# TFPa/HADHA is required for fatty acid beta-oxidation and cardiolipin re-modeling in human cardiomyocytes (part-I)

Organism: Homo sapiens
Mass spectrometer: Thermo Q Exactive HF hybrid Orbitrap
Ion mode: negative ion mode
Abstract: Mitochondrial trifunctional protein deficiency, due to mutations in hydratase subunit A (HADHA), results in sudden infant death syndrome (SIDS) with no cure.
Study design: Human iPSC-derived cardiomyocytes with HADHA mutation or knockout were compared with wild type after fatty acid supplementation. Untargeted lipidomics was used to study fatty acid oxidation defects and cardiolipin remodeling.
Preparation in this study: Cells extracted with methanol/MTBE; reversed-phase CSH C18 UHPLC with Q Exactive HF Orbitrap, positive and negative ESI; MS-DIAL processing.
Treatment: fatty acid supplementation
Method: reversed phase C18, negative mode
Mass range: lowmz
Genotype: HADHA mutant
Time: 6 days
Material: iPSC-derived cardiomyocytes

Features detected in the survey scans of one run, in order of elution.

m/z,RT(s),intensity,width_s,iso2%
387.2519,136,2.9e5,2,-
119.0239,136,2.9e5,43,-
108.0191,136,1.5e5,11,-
212.0209,136,5.8e5,2,-
145.0509,136,2.6e5,150,-
370.2962,136,1.9e5,2,-
119.9458,137,6.4e5,4,-
212.0557,137,2.3e5,3,-
118.0035,137,2.3e5,50,-
143.9904,137,2.5e5,9,-
160.0507,137,1.3e5,3,-
123.0552,137,1.2e5,11,-
127.0001,139,7.7e5,10,-
212.9275,139,1.4e5,9,-
211.2270,140,1.4e5,4,-
212.1345,140,4.5e5,2,-
118.9683,140,1.6e5,37,-
192.9579,140,1.3e5,8,-
119.9458,140,4.6e5,3,-
212.0967,140,1.5e5,8,-
119.9458,142,5.7e5,3,-
375.2752,143,3.2e5,3,-
449.3128,143,2.2e5,5,-
136.8906,143,1.5e5,2,-
464.3146,144,9.6e5,5,-
212.0208,144,5.6e5,4,-
375.1849,144,4.7e5,3,-
365.2464,144,4.0e5,2,-
299.0061,144,2.3e5,7,-
160.9729,144,1.4e5,3,-
395.2653,144,1.4e5,6,-
212.1303,145,7.6e5,10,-
204.9700,145,1.7e5,2,-
246.9812,145,3.9e5,6,-
156.9800,145,2.1e5,7,-
286.9739,145,1.4e5,4,-
222.0168,145,1.4e5,3,-
326.2702,145,1.3e5,4,-
270.9427,145,1.3e5,4,-
506.3777,145,1.3e5,7,-
217.0389,145,1.2e5,2,-
352.9457,145,1.2e5,4,-
226.0904,145,1.2e5,4,-
128.0342,145,1.2e5,5,-
244.0646,145,8.1e5,4,-
280.2646,145,5.2e5,4,-
184.0427,145,4.9e5,4,-
365.2310,145,3.7e5,3,-
339.1989,145,3.7e5,4,-
117.9275,145,3.2e5,4,-
181.0086,145,3.0e5,4,-
328.9844,145,2.3e5,4,-
305.0231,145,2.0e5,4,-
223.0197,145,1.6e5,6,-
158.9381,145,1.5e5,5,-
159.9780,145,1.5e5,8,-
166.0321,145,1.4e5,4,-
141.0522,145,1.2e5,4,-
115.9195,146,8.5e5,6,-
293.1759,146,7.2e5,4,-
311.1687,146,6.8e5,3,-
139.0059,146,5.8e5,5,-
349.2362,146,4.9e5,4,-
101.9325,146,4.7e5,6,-
377.2366,146,4.0e5,3,-
220.0197,146,3.4e5,4,-
466.3003,146,3.3e5,3,-
585.4876,146,2.1e5,1,-
265.1481,146,2.0e5,3,-
114.9329,146,1.7e5,4,-
464.3312,146,1.6e5,2,-
345.0157,146,1.5e5,3,-
275.5721,146,1.5e5,2,-
419.3200,146,1.5e5,5,-
287.1010,146,1.4e5,2,-
203.0568,146,1.3e5,3,-
381.0095,146,1.3e5,5,-
102.9308,146,1.2e5,8,-
329.1909,146,1.2e5,4,-
613.5239,146,7.8e5,3,7
159.9747,146,6.4e5,7,-
327.2541,146,6.1e5,4,-
445.2551,146,5.5e5,3,-
317.2251,146,4.0e5,3,-
521.2415,146,2.5e5,2,-
344.1356,146,2.3e5,7,-
433.3356,146,2.3e5,4,-
563.5052,146,1.9e5,3,-
527.2583,146,1.4e5,2,-
282.5465,146,1.3e5,2,-
297.1529,146,1.2e5,4,-
394.2630,147,7.6e5,5,-
425.2912,147,5.4e5,3,-
201.0249,147,4.0e5,51,-
403.2444,147,3.0e5,3,-
439.2379,147,2.1e5,4,-
431.2392,147,2.0e5,3,-
212.0523,147,1.5e5,7,-
321.2410,147,1.3e5,3,-
298.1299,147,1.3e5,3,-
212.0175,148,7.8e5,13,-
491.3600,148,2.0e5,3,-
127.0001,149,8.2e5,13,-
192.9578,149,1.4e5,14,-
165.9782,149,1.9e5,3,-
136.0505,149,1.5e5,16,-
115.0290,149,1.2e5,13,-
105.0446,150,1.3e5,38,-
389.2911,151,9.7e5,4,-
212.9269,151,2.1e5,4,-
211.2274,151,2.1e5,5,-
375.2753,151,1.8e5,4,-
212.1338,152,5.5e5,8,-
134.8935,152,3.3e5,18,-
116.9273,153,7.9e5,8,-
439.3067,153,2.9e5,3,-
465.3223,153,2.3e5,3,-
401.2909,153,9.7e5,3,-
214.0798,153,6.0e5,35,-
391.2626,153,3.1e5,3,37
127.0001,154,7.6e5,7,-
303.2331,154,1.6e5,18,-
116.9713,155,3.7e5,51,-
319.2643,156,2.4e5,3,-
143.9903,156,2.6e5,29,-
131.0351,156,1.3e5,15,-
212.9256,157,2.0e5,5,-
211.2272,157,1.8e5,6,-
119.9458,157,5.1e5,17,-
211.2303,157,1.2e5,5,-
208.3498,159,1.2e5,10,-
212.0900,160,3.3e5,17,-
127.0001,160,7.9e5,5,-
116.9273,161,8.0e5,11,-
401.2910,161,2.9e5,4,-
212.0218,163,3.4e5,5,-
212.0590,164,4.4e5,130,-
121.9428,164,2.0e5,30,-
222.9364,164,1.3e5,13,-
212.1280,165,5.2e5,7,-
141.0000,166,5.2e5,17,-
242.1760,166,2.2e5,3,-
119.9458,167,5.3e5,21,-
240.0583,167,5.3e5,3,-
314.0779,167,4.0e5,3,-
315.0750,167,2.8e5,3,-
165.0400,167,2.0e5,4,-
297.0471,167,1.7e5,3,-
241.0563,167,5.2e5,3,-
581.1409,167,2.4e5,3,34
224.0271,167,1.7e5,3,-
225.0251,167,1.4e5,2,-
243.9530,167,1.3e5,19,-
116.9273,168,8.0e5,4,-
212.0933,168,2.9e5,11,-
212.0524,168,1.3e5,10,-
203.0229,169,1.2e5,3,-
212.0152,169,6.3e5,7,-
212.9268,169,1.7e5,6,-
211.2282,169,1.5e5,4,-
212.0186,170,7.7e5,18,-
211.2257,170,1.3e5,6,-
212.0211,171,5.5e5,12,-
395.2956,171,2.9e5,2,-
316.1042,171,1.2e5,3,-
212.0652,172,8.7e5,29,-
212.0557,172,2.0e5,8,-
212.1283,173,5.4e5,5,-
473.3062,173,1.6e5,2,-
461.1162,175,1.3e5,2,-
242.1760,175,4.2e5,2,-
457.1880,175,2.5e5,3,-
148.0506,175,2.3e5,43,-
158.9381,175,1.3e5,4,-
106.0398,175,5.6e5,14,-
112.9844,175,2.5e5,26,-
279.2329,175,2.3e5,51,-
111.0188,175,1.7e5,6,-
286.9739,175,1.2e5,8,-
247.0176,175,1.2e5,9,-
118.0399,176,5.8e5,92,-
358.1513,176,4.4e5,5,-
344.1356,176,4.2e5,4,-
134.0348,176,3.2e5,24,-
122.0348,176,3.1e5,21,-
339.1999,176,2.4e5,5,-
188.9710,176,2.2e5,15,-
450.3151,176,2.1e5,3,-
137.0345,176,2.0e5,3,-
328.9842,176,2.0e5,3,-
381.0094,176,1.9e5,4,-
345.0158,176,1.8e5,2,-
298.1299,176,1.6e5,3,-
395.2655,176,1.6e5,4,-
316.1042,176,1.6e5,5,-
302.0885,176,1.5e5,3,-
263.0126,176,1.5e5,3,-
100.8285,176,9.3e5,3,-
491.3599,176,8.0e5,4,-
139.0059,176,5.9e5,3,-
101.9325,176,5.9e5,4,-
202.9868,176,4.6e5,50,-
109.0395,176,4.4e5,51,-
234.9755,176,3.8e5,14,-
299.0061,176,3.1e5,3,-
220.0198,176,3.0e5,3,-
284.9906,176,2.5e5,15,-
107.0238,176,2.4e5,14,-
305.0231,176,2.4e5,3,-
443.2100,176,2.3e5,2,-
599.5259,176,2.1e5,2,-
627.5580,176,1.9e5,3,-
102.9307,176,1.9e5,3,-
159.9779,176,1.7e5,4,-
464.3307,177,3.0e5,3,-
156.9800,177,2.9e5,5,-
230.0488,177,2.2e5,6,-
181.0086,177,1.8e5,4,-
449.3124,177,8.4e5,3,-
212.1324,177,7.9e5,4,-
212.0147,177,4.4e5,3,-
114.9351,177,2.9e5,42,-
481.3310,177,1.8e5,4,-
121.0395,178,2.5e5,16,-
142.0400,178,2.4e5,39,-
236.9711,178,1.4e5,14,-
143.0352,178,1.2e5,9,-
373.2961,179,5.9e5,3,-
212.0933,179,2.0e5,6,-
215.8973,180,1.5e5,7,-
203.0229,180,1.3e5,2,-
415.2832,181,1.2e5,2,-
198.0587,181,1.7e5,10,-
116.9333,181,1.4e5,7,-
106.0398,182,5.4e5,6,-
211.2280,182,2.3e5,5,-
212.9261,182,2.2e5,4,-
381.3376,182,1.9e5,4,-
144.0192,182,1.5e5,18,-
299.0063,182,1.3e5,3,-
393.2845,182,2.8e5,3,-
134.8935,182,2.5e5,6,-
212.0180,183,8.2e5,7,-
467.3379,183,4.3e5,3,-
453.3224,183,2.9e5,2,-
301.2536,183,2.2e5,2,-
208.3518,183,1.5e5,24,-
141.0000,184,5.2e5,21,-
127.0001,184,8.7e5,6,-
212.0156,184,6.5e5,10,-
114.9350,184,2.5e5,9,-
450.3150,185,2.1e5,3,-
439.2839,185,1.8e5,5,-
160.9728,185,1.8e5,7,-
115.0752,185,1.3e5,13,-
399.3117,185,4.9e5,2,-
419.3198,185,4.7e5,11,-
482.3329,185,1.9e5,2,-
117.9274,185,1.8e5,2,-
427.2371,185,1.7e5,4,-
332.2703,185,1.5e5,1,-
303.2333,185,1.5e5,3,-
316.1041,185,1.5e5,8,-
447.2704,186,1.0e6,4,-
370.2441,186,7.8e5,4,-
293.1761,186,7.3e5,4,-
515.3511,186,5.8e5,4,-
381.3122,186,4.7e5,3,-
423.2258,186,3.2e5,4,-
282.2523,186,3.2e5,9,-
114.3292,186,3.1e5,3,-
687.5793,186,3.0e5,3,-
508.3496,186,2.8e5,5,-
529.2742,186,2.7e5,3,-
483.3283,186,2.6e5,4,-
405.2599,186,2.6e5,3,-
319.2409,186,4.5e5,3,-
343.2195,186,3.4e5,3,-
671.5218,187,9.0e5,3,-
341.2227,187,8.8e5,3,-
379.2519,187,8.4e5,3,-
277.5279,187,7.8e5,2,-
289.1805,187,7.7e5,3,-
325.1844,187,7.5e5,4,-
481.3305,187,6.7e5,4,-
284.5756,187,5.5e5,2,-
281.9618,187,5.2e5,2,-
441.2536,187,4.9e5,4,-
383.1896,187,4.6e5,2,-
402.3127,187,4.4e5,4,-
729.6270,187,4.3e5,2,-
281.9541,187,8.2e5,2,-
284.5834,187,7.3e5,2,-
212.0214,187,5.0e5,5,-
220.0197,187,4.9e5,5,-
339.1996,187,4.8e5,4,-
311.1685,187,4.2e5,5,-
156.9800,187,4.1e5,12,-
665.5046,187,4.0e5,2,-
343.2855,187,4.0e5,3,-
115.9195,187,9.9e5,18,-
159.9746,187,6.8e5,15,-
214.0798,187,6.4e5,24,-
395.2651,187,4.9e5,4,-
212.0850,188,9.1e5,147,-
109.0395,188,3.9e5,48,-
344.1354,188,3.5e5,7,-
215.8968,188,1.5e5,3,-
130.0399,189,4.4e5,96,-
121.0395,189,2.5e5,7,-
404.3101,189,2.1e5,2,-
298.1297,189,1.2e5,3,-
114.9351,189,2.8e5,14,-
159.0666,189,2.2e5,30,-
157.0510,189,2.1e5,44,-
134.8935,189,1.7e5,11,-
115.0290,189,1.6e5,4,-
302.0885,189,1.5e5,2,-
134.0712,189,1.3e5,3,-
212.0555,190,2.5e5,1,-
116.9333,190,1.3e5,11,-
212.0486,190,1.3e5,4,-
120.0555,191,4.6e5,38,-
393.2840,191,2.1e5,4,-
525.4164,191,5.4e5,2,-
511.4006,191,3.2e5,2,-
501.3721,191,2.9e5,2,-
116.9713,191,2.8e5,11,-
447.3847,191,2.2e5,2,-
479.3745,192,2.5e5,3,-
443.3378,193,1.5e5,2,-
457.2878,193,1.2e5,2,-
393.2766,193,9.7e5,2,37
477.3588,194,2.7e5,3,-
211.2293,194,1.6e5,4,-
192.9578,194,1.3e5,6,-
104.3304,194,1.2e5,2,-
328.9842,194,1.2e5,5,-
119.9458,194,4.6e5,12,-
435.3481,194,3.5e5,2,-
139.0059,194,2.4e5,3,-
246.9811,194,1.8e5,10,-
212.0489,194,1.3e5,2,-
284.9906,195,1.4e5,6,-
445.3693,195,1.5e5,2,-
131.0352,196,1.3e5,3,-
212.1332,196,7.1e5,9,-
523.4008,197,2.3e5,3,-
499.3566,197,2.2e5,3,-
509.3852,197,1.4e5,2,-
297.0471,197,9.0e5,2,-
645.1311,197,6.8e5,2,58
223.0279,197,6.1e5,2,-
166.0396,197,3.9e5,2,-
149.0085,197,2.8e5,2,-
240.0584,197,2.5e5,2,-
463.3794,197,2.4e5,3,-
672.1501,197,2.3e5,2,-
298.0463,197,2.3e5,2,-
167.0368,197,2.2e5,2,-
143.9903,197,2.1e5,10,-
674.1481,197,1.4e5,2,-
121.9428,197,1.4e5,11,-
243.9530,198,1.4e5,6,-
212.1302,199,8.6e5,36,-
139.0059,199,2.4e5,4,-
181.0086,199,1.6e5,2,-
208.3510,199,1.5e5,12,-
215.8986,199,1.5e5,17,-
302.0887,199,1.5e5,4,-
404.3100,199,1.2e5,6,-
987.4022,200,3.9e5,2,-
141.0522,200,3.6e5,3,-
127.0364,200,2.8e5,3,-
323.2204,200,1.8e5,2,-
298.1299,200,1.3e5,4,-
253.2172,200,1.3e5,10,-
137.0345,200,1.3e5,5,-
110.0348,200,1.2e5,5,-
419.3199,200,9.8e5,4,-
112.9844,200,7.6e5,3,-
230.0487,200,7.5e5,2,-
104.9318,200,7.3e5,3,-
202.9868,200,7.3e5,7,-
293.1759,200,6.3e5,3,-
184.0427,200,5.6e5,4,-
188.9709,200,5.3e5,3,-
344.1354,200,5.1e5,4,-
615.5396,200,4.6e5,2,-
405.3035,200,4.4e5,3,-
227.2014,200,4.3e5,6,-
103.2630,200,4.2e5,3,-
571.1661,200,4.1e5,3,-
365.2673,200,3.7e5,3,-
235.8439,200,3.6e5,3,-
351.2519,200,3.6e5,2,-
276.9916,200,3.1e5,2,-
104.8225,200,2.9e5,2,-
262.9763,200,2.6e5,2,-
103.3745,200,2.5e5,2,-
